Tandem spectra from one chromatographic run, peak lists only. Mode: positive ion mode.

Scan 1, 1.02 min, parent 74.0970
strong (>30%): 56.0502 74.0971
medium (5-30%): 57.0342
weak (<5%): 51.9293 57.0706 58.0658 59.0737 69.0302

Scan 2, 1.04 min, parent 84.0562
strong (>30%): 84.0562
medium (5-30%): 56.0502
weak (<5%): 64.9392 67.0549

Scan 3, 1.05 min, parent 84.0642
strong (>30%): 56.0501
weak (<5%): 53.0029 67.0549

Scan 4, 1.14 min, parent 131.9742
strong (>30%): 97.0081 99.0037 122.0195
medium (5-30%): 60.9872 61.0113 68.0501 72.9377 78.9976 80.9933 90.9037
weak (<5%): 56.9655 58.0658 86.0970 94.0367 104.0090 105.0453 113.9639 131.9744

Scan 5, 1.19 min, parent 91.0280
strong (>30%): 56.9655 72.9378
medium (5-30%): 65.0392 68.0120 74.0480
weak (<5%): 57.9633 58.9616 67.8841 69.0698 78.9314

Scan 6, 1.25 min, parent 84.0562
strong (>30%): 84.0562
medium (5-30%): 56.0502
weak (<5%): 67.0298 67.0548

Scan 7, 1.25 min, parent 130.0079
strong (>30%): 97.0081
medium (5-30%): 60.9871 78.9976 88.9531 107.0011 120.0238
weak (<5%): 60.9583 68.9527 70.9803 74.0242 84.0450 84.0813 88.9907 102.0132 102.0222 106.9635 120.0326 130.0080

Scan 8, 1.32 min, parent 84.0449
strong (>30%): 84.0450
medium (5-30%): 56.0502
weak (<5%): 60.0511 67.0550

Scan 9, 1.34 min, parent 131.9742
strong (>30%): 97.0080 99.0037 122.0194
medium (5-30%): 60.9871 61.0113 72.9377 78.9976 80.9931 90.9036
weak (<5%): 56.9655 58.0659 68.0501 86.0969 94.0366 104.0090 105.0451 113.9640 126.9988

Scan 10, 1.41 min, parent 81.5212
strong (>30%): 56.9655
medium (5-30%): 51.1074 52.1008 59.7415 61.7407 62.6238 67.5105 68.1650 68.4896 75.3997 79.0549
weak (<5%): 75.2429

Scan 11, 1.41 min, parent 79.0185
strong (>30%): 56.9655
medium (5-30%): 58.5053 67.5106
weak (<5%): 60.9584 63.9984 76.5158 79.0185 79.0218

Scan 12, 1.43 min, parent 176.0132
strong (>30%): 78.9976 97.0080 106.9923 125.0027
medium (5-30%): 60.9871 158.0029 176.0133
weak (<5%): 63.0028 81.0010 84.9603 88.9529 96.0813 102.0223 111.9686 120.0238 122.0194 130.0169 148.0186

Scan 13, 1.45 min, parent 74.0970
strong (>30%): 56.0502 74.0971
medium (5-30%): 57.0342
weak (<5%): 57.0706 58.0658 59.0737

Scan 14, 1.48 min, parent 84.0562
strong (>30%): 84.0562
medium (5-30%): 56.0502
weak (<5%): 55.0388 67.0297 67.0549

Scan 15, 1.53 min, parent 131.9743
strong (>30%): 97.0080 99.0037 122.0194
medium (5-30%): 60.9871 61.0113 72.9377 78.9976 80.9932 90.9037
weak (<5%): 56.9654 58.0658 68.0501 76.0262 86.0970 104.0091 113.9640 128.9440 131.9743

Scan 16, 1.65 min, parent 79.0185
strong (>30%): 56.9655
medium (5-30%): 58.5052 67.5105
weak (<5%): 63.9984 71.9434 76.5157 79.0184 79.0216

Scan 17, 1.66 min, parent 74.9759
strong (>30%): 56.9655 57.0454 58.0294
medium (5-30%): 57.0534
weak (<5%): 60.4245 61.3886 65.9797

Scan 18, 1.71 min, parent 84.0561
strong (>30%): 84.0562
medium (5-30%): 56.0502
weak (<5%): 67.0297 67.0549

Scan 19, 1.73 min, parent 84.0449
strong (>30%): 84.0449
medium (5-30%): 56.0501

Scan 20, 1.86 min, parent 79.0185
strong (>30%): 56.9655
medium (5-30%): 58.5052 67.5105
weak (<5%): 58.2078 63.9985 76.5158 79.0184 79.0218

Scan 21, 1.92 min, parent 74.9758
strong (>30%): 56.9655 57.0454 58.0294
weak (<5%): 50.3003 52.2603 52.6744 56.5184 62.1009 64.0349 66.0003 70.1576

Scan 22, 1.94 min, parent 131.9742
strong (>30%): 97.0080 99.0037 122.0194
medium (5-30%): 60.9871 61.0113 72.9378 78.9976 80.9932 90.9035
weak (<5%): 56.9655 68.0501 86.0606 86.0969 90.9483 94.0367 104.0089 126.9982 131.9746

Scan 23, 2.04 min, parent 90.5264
strong (>30%): 56.9655
medium (5-30%): 79.0185
weak (<5%): 70.0131 88.0237

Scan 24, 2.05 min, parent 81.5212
strong (>30%): 56.9655
medium (5-30%): 79.0549
weak (<5%): 78.8757

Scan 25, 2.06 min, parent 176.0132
strong (>30%): 78.9976 97.0080 106.9923 125.0027
medium (5-30%): 81.0010 158.0029 176.0132
weak (<5%): 56.9655 60.9871 63.0028 84.9603 88.9530 102.0222 111.9686 120.0238 122.0194 130.0170 148.0186

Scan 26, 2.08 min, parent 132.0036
strong (>30%): 97.0081 99.0037 122.0195
medium (5-30%): 60.9872 61.0114 78.9976 80.9932 90.9037
weak (<5%): 68.0501 72.9378 86.0605 86.0970 89.0132 90.9481 104.0092 105.0452 126.9984 132.0037

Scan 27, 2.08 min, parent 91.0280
strong (>30%): 56.9655
medium (5-30%): 65.0392 72.9378
weak (<5%): 66.9899 68.0081 68.0122 74.0480 79.0184

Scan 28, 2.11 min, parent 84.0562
strong (>30%): 84.0562
medium (5-30%): 56.0502
weak (<5%): 66.9924 67.0549 78.0770

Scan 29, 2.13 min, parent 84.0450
strong (>30%): 84.0450
medium (5-30%): 56.0502

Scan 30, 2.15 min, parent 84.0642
strong (>30%): 56.0502
weak (<5%): 50.9418 67.0549

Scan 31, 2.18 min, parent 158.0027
strong (>30%): 54.9476 70.9425 78.9976 97.0081 106.9923 111.9687 125.0027
medium (5-30%): 60.9871 63.0028 88.9529 129.9790 139.9632
weak (<5%): 53.9398 56.9655 67.0549 70.0657 74.0243 158.0028

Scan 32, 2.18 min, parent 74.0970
strong (>30%): 56.0502 74.0971
medium (5-30%): 57.0342
weak (<5%): 57.0694 57.0706 58.0658 59.0737

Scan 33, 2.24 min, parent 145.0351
strong (>30%): 97.0081 122.0195
medium (5-30%): 60.9871 62.9297 75.0267 78.9976 84.9603 93.0371 99.0445 121.9664
weak (<5%): 56.9655 71.0497 80.9932 85.0290 85.9636 99.0038 104.0090 127.0393

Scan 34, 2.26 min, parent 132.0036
strong (>30%): 97.0081 99.0037 122.0195
medium (5-30%): 60.9872 61.0113 72.9378 78.9976 80.9933 90.9037
weak (<5%): 68.0501 72.0450 86.0969 90.9481 94.0365 104.0091 105.0452 126.9982 132.0035

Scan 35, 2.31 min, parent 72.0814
strong (>30%): 55.0549 72.0814
medium (5-30%): 57.0580
weak (<5%): 53.0392 55.0185 56.0502

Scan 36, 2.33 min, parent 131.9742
strong (>30%): 97.0080 99.0037 122.0194
medium (5-30%): 60.9871 61.0113 72.9379 78.9976 80.9932 90.9036
weak (<5%): 56.9655 58.0658 68.0502 72.0450 90.9483 94.0367 104.0092 126.9985 131.9743

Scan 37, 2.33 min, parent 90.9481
strong (>30%): 56.9655
medium (5-30%): 72.9377 79.0185
weak (<5%): 65.0393 68.0122 70.0133 74.9761 88.0238 90.9482

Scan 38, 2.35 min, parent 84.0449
strong (>30%): 84.0450
medium (5-30%): 56.0502
weak (<5%): 67.0549

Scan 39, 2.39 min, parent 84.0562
strong (>30%): 84.0562
medium (5-30%): 56.0502
weak (<5%): 53.0029 57.0455 75.9614

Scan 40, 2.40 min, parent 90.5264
strong (>30%): 56.9655
medium (5-30%): 79.0185
weak (<5%): 70.0132 72.9378 88.0237

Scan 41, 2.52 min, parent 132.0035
strong (>30%): 97.0080 99.0037 122.0195
medium (5-30%): 60.9871 61.0113 68.0501 72.9378 78.9976 80.9932 90.9037
weak (<5%): 72.0449 86.0970 90.9482 94.0366 104.0089 105.0451 113.9639 132.0038

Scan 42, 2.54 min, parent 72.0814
strong (>30%): 55.0549 72.0814
medium (5-30%): 57.0580
weak (<5%): 53.0392 55.0185 56.0502

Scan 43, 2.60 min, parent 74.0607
strong (>30%): 56.0501 74.0607
medium (5-30%): 57.0342
weak (<5%): 51.0581 57.0706 58.0658 59.0737 72.0814

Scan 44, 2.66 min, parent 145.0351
strong (>30%): 97.0081 122.0195
medium (5-30%): 60.9871 62.9297 75.0267 78.9977 84.9603 93.0371 121.9663
weak (<5%): 56.9655 71.0498 85.0290 85.9636 99.0037 99.0446 102.9706 104.0091 127.0392

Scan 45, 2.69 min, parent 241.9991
strong (>30%): 134.9989 162.9937 190.9887 218.9836
medium (5-30%): 116.9885 144.9832 153.0095 172.9781 200.9730
weak (<5%): 68.9827 84.9602 86.9932 98.9781 105.0036 126.9726 182.9622 218.9480

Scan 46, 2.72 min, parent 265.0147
strong (>30%): 134.9990 162.9938 190.9888 218.9837
medium (5-30%): 116.9886 144.9833 153.0095 172.9781 200.9731
weak (<5%): 68.9828 84.9603 86.9933 98.9782 105.0035 126.9728 182.9625 241.9994

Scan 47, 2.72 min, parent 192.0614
strong (>30%): 86.9932 100.0248 105.0037 128.0195
medium (5-30%): 68.9828 82.0143 84.9602 110.0090 118.0351 132.9028 146.0298
weak (<5%): 86.9563 86.9645 104.9082 123.0140 135.9997 151.0352 163.9945

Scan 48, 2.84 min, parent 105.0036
strong (>30%): 68.9828 86.9933 105.0036
weak (<5%): 54.0134 65.0931

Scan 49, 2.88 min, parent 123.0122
strong (>30%): 101.0256 119.0359
medium (5-30%): 56.9655 60.9584 69.9836 81.0149 81.0453 83.0151 87.9564 87.9940 100.0248 101.0281 106.0045 118.0352 119.0193
weak (<5%): 59.9993 64.9554 69.0454

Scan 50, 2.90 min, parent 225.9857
strong (>30%): 84.9603 136.9965 164.9914 220.9810
medium (5-30%): 56.9655 91.0548 102.9706 116.0022 118.9860 143.9969 146.9807 155.0070 158.0300 162.0074 185.0408 192.9862 202.9702 203.0403

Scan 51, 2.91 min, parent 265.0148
strong (>30%): 162.9938 190.9887 218.9836
medium (5-30%): 98.9782 116.9886 134.9990 144.9832 172.9781 200.9730
weak (<5%): 68.9827 84.9603 86.9932 126.9729 153.0094 154.9676 182.9621

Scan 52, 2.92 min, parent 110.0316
strong (>30%): 68.9828 82.0144 86.9933
medium (5-30%): 100.0248 105.0036
weak (<5%): 56.9655

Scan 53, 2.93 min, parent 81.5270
strong (>30%): 56.9655
weak (<5%): 58.9187 64.0948 71.9819

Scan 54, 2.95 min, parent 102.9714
strong (>30%): 60.9584 81.0149
medium (5-30%): 56.9655 72.0097 84.9602 85.9636
weak (<5%): 72.0285 79.0185 90.0201 102.9706

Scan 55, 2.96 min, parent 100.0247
strong (>30%): 56.9655 82.0143 100.0248
medium (5-30%): 58.9599 58.9615 58.9985 74.8837 97.9695

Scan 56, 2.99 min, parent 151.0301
strong (>30%): 68.9828 69.9836 83.0152 87.9941 101.0256 111.0097 129.0200
medium (5-30%): 82.0144 86.9933 100.0248 101.0280 105.0037 106.0044 110.0090 111.0123 128.0194
weak (<5%): 119.0359 147.0302

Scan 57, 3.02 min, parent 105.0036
strong (>30%): 68.9828 86.9932 105.0036
weak (<5%): 93.1228

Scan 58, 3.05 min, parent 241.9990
strong (>30%): 134.9989 162.9937 190.9886 218.9836
medium (5-30%): 84.9602 116.9885 144.9831 153.0094 172.9781 200.9729
weak (<5%): 68.9827 98.9782 105.0036 182.9626 218.9479 219.7708 236.9585 241.9995

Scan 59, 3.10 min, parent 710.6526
strong (>30%): 122.9247 206.8858
medium (5-30%): 290.8470
weak (<5%): 94.9300 204.8701

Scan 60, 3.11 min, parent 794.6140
strong (>30%): 122.9247 206.8858 290.8470
weak (<5%): 94.9299

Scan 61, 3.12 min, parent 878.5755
strong (>30%): 122.9247 206.8858 290.8470
medium (5-30%): 222.9879
weak (<5%): 94.9300 204.8700 288.8313

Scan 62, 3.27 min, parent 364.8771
strong (>30%): 261.9277 263.9258
medium (5-30%): 56.9654 142.0176 160.0280 203.0340 221.0441 245.0444
weak (<5%): 53.9772 116.9345 145.0211 211.1254 220.8602 232.8801 263.9515 347.3817

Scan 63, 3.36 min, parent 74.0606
strong (>30%): 56.0502 74.0607
medium (5-30%): 57.0342 57.0454
weak (<5%): 57.0706 58.0659 59.0737 63.9249 72.0187

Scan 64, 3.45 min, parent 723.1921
strong (>30%): 381.0799
medium (5-30%): 98.9758 170.9962 201.0072 201.0158 220.8235 261.0282 321.0485 441.0907
weak (<5%): 219.0179 223.8664 266.7460 315.9339 365.0493 506.3195 631.7621 633.4376 649.4791

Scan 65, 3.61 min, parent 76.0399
strong (>30%): 58.0294 76.0399
medium (5-30%): 58.0658 59.0498
weak (<5%): 65.0524 73.0395

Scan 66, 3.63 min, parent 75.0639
strong (>30%): 57.0454 57.0535 58.0294 75.0640
medium (5-30%): 51.8906 54.8381 56.2054 61.5935 71.2926

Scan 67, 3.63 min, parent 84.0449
strong (>30%): 84.0450
medium (5-30%): 56.0502
weak (<5%): 67.0550

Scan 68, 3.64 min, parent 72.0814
strong (>30%): 55.0549 72.0814
medium (5-30%): 57.0580
weak (<5%): 53.0393 55.0186 56.0502

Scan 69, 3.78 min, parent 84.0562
strong (>30%): 56.0502 84.0562
weak (<5%): 67.0296

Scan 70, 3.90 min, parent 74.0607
strong (>30%): 56.0502 74.0607
medium (5-30%): 50.2590 51.2794 55.9746 56.6049 57.0341 67.6724
weak (<5%): 50.5810 51.7034 52.4430 56.6074

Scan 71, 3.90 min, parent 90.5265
strong (>30%): 56.9655
medium (5-30%): 79.0185
weak (<5%): 70.0132 72.0814 88.0237

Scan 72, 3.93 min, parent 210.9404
strong (>30%): 125.0191 150.9982 197.0038
medium (5-30%): 56.9655 84.9603 98.9758 99.0038 107.0086 149.0026 169.0089 178.9933 210.9405
weak (<5%): 67.0549 94.9301 97.0082 120.9454 141.0128 165.0068

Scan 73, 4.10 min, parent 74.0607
strong (>30%): 56.0502 74.0606
medium (5-30%): 57.0341
weak (<5%): 50.9468 51.9071 52.1360 53.5450 55.9764 61.3820 61.4181 69.5088 70.2765

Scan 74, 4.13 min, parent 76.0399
strong (>30%): 58.0294 76.0399
medium (5-30%): 58.0658 59.0498
weak (<5%): 56.9655 62.0638

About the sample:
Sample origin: Arabidopsis thaliana
Acquired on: Q Exactive
Sample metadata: method: C18 reverse phase, positive ESI, Q Exactive; treatment: wounding; setting: far-red enriched light; extract: methanol-water (1:1); genotype: wild type (Col); time: 3 h after wounding; material: leaves
Data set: Athaliana WT mutant 0-6h positive mode
Accession: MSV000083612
